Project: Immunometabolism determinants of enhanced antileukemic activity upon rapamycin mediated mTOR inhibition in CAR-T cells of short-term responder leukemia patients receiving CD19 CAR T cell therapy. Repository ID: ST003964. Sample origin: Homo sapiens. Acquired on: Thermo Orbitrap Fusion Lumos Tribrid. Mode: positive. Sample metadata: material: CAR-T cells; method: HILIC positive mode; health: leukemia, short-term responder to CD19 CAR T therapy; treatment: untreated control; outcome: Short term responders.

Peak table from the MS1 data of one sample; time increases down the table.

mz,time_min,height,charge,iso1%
262.8880,12.89,1.8e5,-,-
665.0387,12.89,1.4e5,-,-
426.9914,12.90,5.8e5,1,12
102.1277,12.90,5.7e5,-,-
142.9386,12.90,4.8e5,-,-
422.0361,12.90,4.4e5,1,13
275.9252,12.90,2.6e5,-,-
502.9863,12.90,2.2e5,-,-
299.0853,12.90,1.8e5,-,-
611.0256,12.90,1.6e5,-,-
332.8753,12.90,1.4e5,-,-
97.0284,12.91,2.9e5,-,-
322.0775,12.91,1.8e5,-,-
430.8513,12.91,1.6e5,-,-
303.0478,12.91,1.4e5,-,-
373.9016,12.91,1.4e5,-,-
567.0617,12.91,1.4e5,-,-
133.0972,12.92,6.7e5,1,7
125.1074,12.92,6.2e5,-,-
156.0421,12.92,5.2e5,-,-
115.0866,12.93,1.9e5,-,-
356.0757,12.94,7.0e5,1,11
378.0576,12.94,1.5e5,-,-
130.0863,12.95,3.0e5,-,-
132.0768,12.95,2.2e5,-,-
104.9923,12.96,5.5e5,-,-
142.0264,12.96,2.4e5,-,-
444.0315,12.96,2.0e5,-,-
216.0146,12.96,1.9e5,-,-
175.0013,12.98,2.1e5,-,-
340.0808,13.00,1.2e6,1,12
362.0628,13.00,3.0e5,-,-
324.9282,13.00,2.4e5,-,-
249.0719,13.00,2.1e5,-,-
142.9481,13.01,7.7e5,-,-
350.8955,13.01,1.3e5,-,-
154.9774,13.02,4.6e5,-,-
262.9070,13.02,3.7e5,-,-
223.0748,13.02,1.5e5,-,-
275.9345,13.03,8.5e5,-,-
104.9923,13.03,5.7e5,-,-
170.0577,13.03,3.4e5,-,-
83.0604,13.04,1.1e6,-,-
291.1302,13.04,2.8e5,-,-
240.9251,13.04,1.9e5,-,-
106.0863,13.05,6.0e5,1,7
430.8617,13.05,4.3e5,-,-
81.0447,13.05,3.2e5,-,-
102.1277,13.06,5.7e5,-,-
332.8850,13.06,4.9e5,-,-
104.9923,13.08,5.9e5,-,-
297.9167,13.08,1.6e5,-,-
373.9116,13.08,1.3e5,-,-
241.0313,13.09,8.8e5,1,6
139.9880,13.09,6.0e5,-,-
293.9454,13.09,1.4e5,-,-
102.0913,13.10,3.1e5,-,-
118.1226,13.12,7.5e5,-,-
263.0132,13.12,1.8e5,-,-
177.9577,13.13,3.6e5,-,-
184.0635,13.13,1.5e5,-,-
452.8434,13.14,2.3e5,-,-
218.9843,13.15,1.1e6,-,-
156.0768,13.15,8.2e5,1,8
102.0913,13.15,5.0e5,-,-
252.0198,13.15,4.1e5,-,-
399.1445,13.15,3.8e5,-,-
354.8668,13.15,3.7e5,-,-
110.0713,13.15,1.8e5,-,-
125.1073,13.16,5.5e5,-,-
102.1277,13.18,5.5e5,-,-
120.1019,13.18,3.5e5,-,-
405.0095,13.19,2.0e5,-,-
515.9501,13.19,1.5e5,-,-
74.0964,13.21,1.2e6,-,-
125.1074,13.21,5.8e5,1,11
86.0964,13.21,2.2e5,-,-
449.0770,13.21,2.0e5,1,24
427.0950,13.22,9.0e5,1,17
196.0040,13.22,3.8e5,-,-
207.0587,13.22,1.5e5,-,-
122.0812,13.23,2.0e5,-,-
106.0863,13.24,5.9e5,-,-
120.1019,13.24,5.2e5,-,-
229.0039,13.24,1.4e5,-,-
74.0964,13.25,1.1e6,-,-
304.0324,13.26,4.6e5,1,9
367.1392,13.26,4.0e5,-,-
282.0415,13.26,4.0e5,-,-
319.9971,13.26,2.6e5,-,-
417.9741,13.26,2.1e5,-,-
613.1587,13.27,3.4e5,1,30
185.0767,13.28,1.4e6,1,14
228.0198,13.28,3.1e5,-,-
262.0508,13.28,2.8e5,-,-
256.8898,13.28,2.3e5,-,-
124.9998,13.28,1.7e5,-,-
184.0812,13.28,1.7e5,-,-
120.1019,13.29,6.3e5,1,8
326.0142,13.29,3.8e5,-,-
98.9752,13.31,2.4e5,-,-
210.9931,13.31,2.1e5,-,-
106.0863,13.32,5.9e5,-,-
184.0657,13.35,2.1e5,-,-
102.1278,13.36,5.1e5,-,-
184.0832,13.36,1.9e5,-,-
74.0964,13.37,1.0e6,-,-
106.0863,13.38,5.8e5,-,-
124.0869,13.38,2.9e5,-,-
120.1019,13.39,6.2e5,-,-
102.0914,13.40,6.9e5,-,-
125.1074,13.40,5.7e5,-,-
104.9923,13.41,5.9e5,-,-
414.8842,13.42,2.0e5,-,-
120.1019,13.45,5.8e5,-,-
223.9990,13.45,1.7e5,-,-
379.9159,13.45,1.4e5,-,-
259.9574,13.46,4.2e5,-,-
300.9843,13.46,1.4e5,-,-
436.8660,13.46,1.3e5,-,-
74.0964,13.47,9.9e5,-,-
104.9923,13.47,5.1e5,-,-
102.0913,13.48,6.6e5,-,-
184.0457,13.49,1.5e6,-,-
166.0517,13.49,8.7e5,-,-
102.1277,13.49,4.9e5,-,-
266.0640,13.49,3.0e5,-,-
247.0042,13.49,2.3e5,-,-
281.9391,13.49,2.1e5,-,-
266.0361,13.49,1.9e5,1,23
138.0275,13.49,1.8e5,-,-
143.0357,13.49,1.8e5,-,-
124.0243,13.50,1.5e6,1,12
203.0067,13.50,6.0e5,1,13
125.1073,13.50,5.5e5,-,-
183.0616,13.50,5.4e5,-,-
202.0561,13.50,4.1e5,-,-
319.9694,13.50,2.3e5,1,17
277.9677,13.50,1.8e5,-,-
299.9863,13.50,1.5e5,-,-
142.0349,13.51,1.4e6,1,4
222.0014,13.51,1.2e6,1,13
123.0404,13.51,1.7e5,-,-
307.0628,13.51,1.6e5,1,33
322.9903,13.51,1.4e5,-,-
106.0862,13.53,5.8e5,-,-
282.0137,13.53,5.6e5,1,17
243.9833,13.53,2.7e5,-,-
186.0430,13.53,2.5e5,-,-
284.0468,13.54,1.5e5,-,-
298.0139,13.54,1.4e5,-,-
357.9341,13.55,2.0e5,-,-
267.0478,13.56,3.2e5,1,31
118.1226,13.58,5.7e5,-,-
102.0914,13.59,5.2e5,-,-
185.0463,13.59,1.7e5,-,-
158.0125,13.61,1.3e6,-,-
106.0862,13.61,5.6e5,-,-
102.1277,13.62,4.9e5,-,-
124.0869,13.63,3.1e5,-,-
240.0120,13.63,2.1e5,-,-
300.0244,13.64,1.5e5,-,-
118.1226,13.66,5.5e5,-,-
142.9481,13.67,4.1e5,-,-
104.9923,13.68,5.5e5,-,-
106.0862,13.68,5.2e5,1,6
98.9752,13.70,3.1e5,-,-
97.9913,13.71,3.8e5,-,-
74.0964,13.75,9.8e5,-,-
106.0863,13.75,5.5e5,-,-
118.1227,13.77,5.2e5,-,-
234.9568,13.79,3.5e5,-,-
152.0473,13.79,3.1e5,-,-
106.0863,13.80,5.3e5,1,6
291.9072,13.80,4.3e5,-,-
234.9069,13.80,2.4e5,-,-
313.8891,13.81,1.7e5,-,-
125.1074,13.83,5.6e5,-,-
348.8573,13.84,1.3e5,-,-
106.0863,13.87,5.0e5,-,-
97.9914,13.87,3.9e5,-,-
193.9301,13.87,3.3e5,-,-
111.9844,13.87,1.8e5,-,-
102.1278,13.88,4.7e5,-,-
124.0869,13.88,2.7e5,-,-
154.9903,13.88,1.5e5,-,-
125.1073,13.89,4.6e5,-,-
118.1227,13.91,5.1e5,-,-
253.9513,13.91,3.6e5,-,-
215.0114,13.91,1.8e5,-,-
196.9509,13.93,4.9e5,-,-
98.9752,13.93,3.2e5,-,-
106.0863,13.95,5.3e5,-,-
125.1073,13.95,5.1e5,-,-
104.9923,13.96,5.1e5,-,-
139.0180,13.96,2.6e5,-,-
113.9637,13.96,1.8e5,-,-
199.0390,13.97,3.7e5,-,-
218.9343,13.97,3.2e5,-,-
351.9192,13.97,2.2e5,-,-
